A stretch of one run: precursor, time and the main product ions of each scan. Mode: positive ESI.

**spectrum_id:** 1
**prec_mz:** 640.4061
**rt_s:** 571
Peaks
87.0432	25%
203.1270	51%
204.1369	24%
226.8760	27%
259.1509	29%
261.1642	23%
262.8633	23%
283.1112	23%
284.8220	44%
300.1643	23%
325.2722	27%
331.2217	27%
487.3088	26%
640.4062	100%

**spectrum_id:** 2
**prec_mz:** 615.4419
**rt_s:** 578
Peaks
129.0603	16%
246.8554	11%
260.9076	10%
263.1213	11%
302.2240	13%
312.2902	11%
359.9433	10%
445.9420	13%
567.9273	12%
579.0474	13%
588.8853	11%
611.8965	12%
612.4100	13%
615.4422	100%

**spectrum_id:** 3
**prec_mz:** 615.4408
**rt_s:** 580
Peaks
81.0718	18%
89.0633	18%
136.0467	15%
158.9899	19%
163.9024	17%
190.9349	19%
206.1497	18%
297.1616	15%
326.0576	17%
337.1046	18%
439.0296	17%
567.3536	16%
611.8831	33%
615.4456	100%

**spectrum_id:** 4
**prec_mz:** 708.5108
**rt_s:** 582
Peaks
97.0326	16%
439.2052	20%
495.2636	67%
496.2650	17%
551.3235	50%
552.3301	59%
553.3325	22%
607.3887	92%
608.3923	42%
609.3964	23%
663.4507	100%
664.4583	40%
665.4565	20%
708.5085	18%

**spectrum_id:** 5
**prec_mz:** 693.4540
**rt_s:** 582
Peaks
104.0516	10%
184.0651	9%
189.1163	10%
211.0910	16%
249.0997	10%
311.2874	10%
505.3523	15%
506.3514	14%
551.3315	10%
607.3876	14%
667.4448	13%
691.4632	16%
691.4804	26%
693.4528	100%

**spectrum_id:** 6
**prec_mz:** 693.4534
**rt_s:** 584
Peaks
115.0886	13%
437.2127	20%
495.2551	14%
505.3488	24%
551.3288	14%
608.3889	21%
663.4497	24%
685.4328	83%
686.4412	41%
687.4391	13%
691.4491	25%
691.4846	16%
691.5070	16%
693.4505	100%

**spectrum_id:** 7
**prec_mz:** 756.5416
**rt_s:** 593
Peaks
117.0927	27%
175.1297	15%
184.0737	100%
186.1270	11%
224.1625	12%
273.1824	19%
393.3320	14%
420.3280	15%
547.6315	11%
615.5007	14%
686.4357	13%
751.2051	12%
753.5681	11%
756.5467	38%

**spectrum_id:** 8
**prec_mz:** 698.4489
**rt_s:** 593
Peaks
81.0361	21%
87.0419	22%
88.9996	19%
183.9006	19%
200.1201	30%
203.1329	24%
204.1340	14%
206.1384	17%
233.1952	16%
258.1853	14%
261.1752	21%
360.7431	19%
417.2432	15%
698.4509	100%

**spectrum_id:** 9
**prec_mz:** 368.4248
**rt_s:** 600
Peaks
80.9485	11%
167.1404	13%
172.0928	17%
180.9128	11%
183.1899	21%
184.0707	11%
184.1678	13%
237.1462	14%
324.3271	14%
325.3297	20%
326.3347	12%
349.3164	12%
350.3277	11%
368.4244	100%

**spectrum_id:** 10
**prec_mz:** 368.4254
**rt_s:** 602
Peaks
95.0864	13%
97.1052	9%
122.1020	10%
122.9999	11%
132.0540	11%
137.1366	12%
166.1602	9%
183.1847	14%
184.0762	13%
184.8916	12%
270.7799	14%
324.3271	29%
325.3337	14%
368.4240	100%

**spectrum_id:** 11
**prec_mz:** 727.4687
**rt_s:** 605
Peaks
184.0716	5%
287.1761	5%
664.4626	5%
685.4362	100%
686.4376	54%
687.4388	18%
703.4522	4%
725.4901	4%
727.4678	7%

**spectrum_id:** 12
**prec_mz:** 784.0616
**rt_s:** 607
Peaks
81.0721	16%
86.0984	16%
125.0839	16%
176.9458	15%
184.0730	100%
188.1249	16%
215.1442	17%
244.1636	17%
302.2163	17%
331.2333	17%
663.4521	20%
724.5120	22%
780.5175	20%
781.5233	18%

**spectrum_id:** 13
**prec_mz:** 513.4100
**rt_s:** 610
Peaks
97.1010	7%
181.9459	7%
184.8904	7%
298.8223	7%
309.8145	6%
310.1085	7%
326.8224	7%
333.2032	7%
345.1595	10%
375.2054	8%
390.3136	7%
426.7897	7%
511.4019	7%
513.4099	100%

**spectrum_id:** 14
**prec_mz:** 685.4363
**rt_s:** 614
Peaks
87.0433	9%
99.0778	8%
184.0759	9%
200.1210	9%
203.1271	8%
253.1002	9%
352.7984	8%
374.9056	8%
438.8051	10%
546.3867	8%
611.3724	8%
657.5192	8%
683.4290	9%
685.4365	100%

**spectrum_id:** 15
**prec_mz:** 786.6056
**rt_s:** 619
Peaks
80.9451	11%
118.9704	10%
143.0205	9%
144.1138	9%
158.9654	9%
175.1313	8%
184.0741	100%
185.0750	10%
281.8491	10%
285.8075	9%
452.7313	9%
603.5367	11%
754.2887	9%
786.6028	18%

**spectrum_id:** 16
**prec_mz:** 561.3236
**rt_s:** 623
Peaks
167.0399	13%
176.0685	13%
184.8885	12%
198.9248	11%
234.8951	12%
286.8157	11%
361.1358	11%
438.3761	11%
457.2669	15%
516.3167	14%
525.3763	12%
559.3820	57%
559.5162	16%
561.3220	100%

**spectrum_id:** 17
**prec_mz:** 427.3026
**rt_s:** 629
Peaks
109.1057	17%
156.9363	13%
175.1281	13%
177.0220	12%
242.8415	13%
296.2954	11%
324.3334	13%
351.2094	12%
358.9556	11%
374.7053	11%
425.2708	21%
425.3246	18%
425.3587	31%
427.3029	100%

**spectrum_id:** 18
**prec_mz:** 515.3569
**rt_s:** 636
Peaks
47.9973	15%
135.0035	12%
148.9793	12%
159.9694	16%
176.0611	13%
286.0494	14%
293.1805	12%
310.1131	13%
328.8716	14%
401.2573	15%
426.8052	12%
473.3993	13%
513.3593	16%
515.3532	100%

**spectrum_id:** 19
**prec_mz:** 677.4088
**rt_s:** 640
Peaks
87.0435	24%
142.9393	15%
143.9349	13%
222.9832	14%
282.8211	13%
337.2737	14%
338.8818	13%
369.3503	13%
439.2978	13%
511.3887	15%
631.4023	18%
675.4497	18%
675.5029	13%
677.4093	100%

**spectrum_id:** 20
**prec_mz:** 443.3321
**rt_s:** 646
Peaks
82.9459	100%
104.0070	62%
143.0178	68%
148.9790	72%
163.0054	56%
176.0660	62%
277.0177	68%
299.8683	65%
339.0823	75%
341.1866	86%
380.3175	56%
387.1983	62%
399.2462	75%
443.3314	66%

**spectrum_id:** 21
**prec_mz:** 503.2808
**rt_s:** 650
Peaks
133.0833	16%
176.0654	18%
191.0278	16%
284.1548	16%
334.7246	17%
358.1453	18%
457.2754	29%
458.2882	19%
496.8405	24%
500.3693	20%
501.3360	19%
501.3776	23%
501.5216	21%
503.2784	100%

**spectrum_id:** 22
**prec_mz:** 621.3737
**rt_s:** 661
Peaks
190.8935	13%
263.1949	15%
265.1981	21%
313.1812	53%
314.1799	15%
315.1870	17%
419.1462	14%
553.3846	20%
554.3900	23%
555.3966	15%
561.3287	15%
573.3651	13%
619.3635	100%
619.4531	13%

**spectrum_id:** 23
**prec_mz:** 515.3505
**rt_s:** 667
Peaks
88.0789	14%
104.0085	12%
184.1289	14%
216.9173	14%
243.8432	13%
252.8680	14%
256.2680	12%
318.7950	27%
335.2552	14%
363.7808	13%
370.0544	13%
408.4456	13%
473.2832	12%
515.3512	100%

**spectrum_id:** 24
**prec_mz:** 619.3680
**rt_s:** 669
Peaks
90.9778	16%
120.0894	15%
158.9707	15%
172.9804	15%
176.0724	16%
225.1011	13%
285.8237	20%
289.1367	16%
291.8064	12%
297.2717	14%
583.3605	15%
594.3876	16%
617.3771	13%
619.3665	100%

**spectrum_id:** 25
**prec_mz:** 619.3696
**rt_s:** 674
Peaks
162.0503	20%
190.9656	13%
216.9306	13%
254.1517	17%
271.1333	13%
277.1166	16%
385.1676	13%
421.2789	13%
559.5554	15%
573.3701	17%
599.4540	14%
617.0488	13%
617.5871	14%
619.3660	100%

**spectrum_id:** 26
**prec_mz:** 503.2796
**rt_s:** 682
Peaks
158.9645	19%
163.0024	13%
168.0842	13%
176.0713	14%
198.0813	13%
198.9972	13%
205.0632	11%
216.0901	12%
313.1011	13%
399.2313	18%
457.2762	12%
458.3050	16%
464.3449	11%
503.2809	100%

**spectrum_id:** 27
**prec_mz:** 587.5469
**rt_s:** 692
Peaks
80.9483	16%
138.9064	16%
139.1056	15%
148.9812	14%
192.9009	16%
216.9357	13%
225.0738	15%
230.9207	14%
267.0791	14%
314.2034	14%
315.1834	14%
387.1370	14%
394.9889	14%
587.5423	100%

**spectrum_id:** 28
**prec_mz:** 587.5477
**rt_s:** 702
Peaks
138.1112	17%
140.9854	13%
178.0205	13%
216.9253	23%
255.9829	13%
313.1969	12%
332.1811	12%
405.0439	12%
421.2413	24%
448.3629	13%
536.3593	14%
585.4794	18%
585.5131	12%
587.5473	100%

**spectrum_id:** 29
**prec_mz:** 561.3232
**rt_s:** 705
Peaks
130.1103	19%
158.9621	22%
219.0552	16%
272.9362	15%
288.9374	15%
303.0091	13%
310.3087	19%
323.1785	15%
516.3986	18%
538.3320	15%
541.2415	14%
559.3769	57%
559.5172	100%
561.3260	48%

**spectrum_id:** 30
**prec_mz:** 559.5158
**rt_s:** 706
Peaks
90.9740	18%
158.9654	17%
184.8866	16%
191.0341	16%
226.9516	25%
228.1235	16%
250.1930	19%
293.7862	16%
296.9086	17%
358.9335	16%
458.4117	15%
515.3193	23%
522.2924	18%
559.5182	100%

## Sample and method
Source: Mus musculus
Mass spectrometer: maXis
Preparation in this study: Tissue and swab extracts in ethanol-water (9:1) or methanol-water (1:1) with sulfa drug internal standards; reverse phase C18 LC-MS, ESI positive, maXis impact HD QTOF.
Method: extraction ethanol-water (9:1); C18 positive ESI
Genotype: germ free
Extract: ethanol-water (9:1)
Sex: female
Health: healthy
Title: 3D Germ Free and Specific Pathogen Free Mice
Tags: mouse
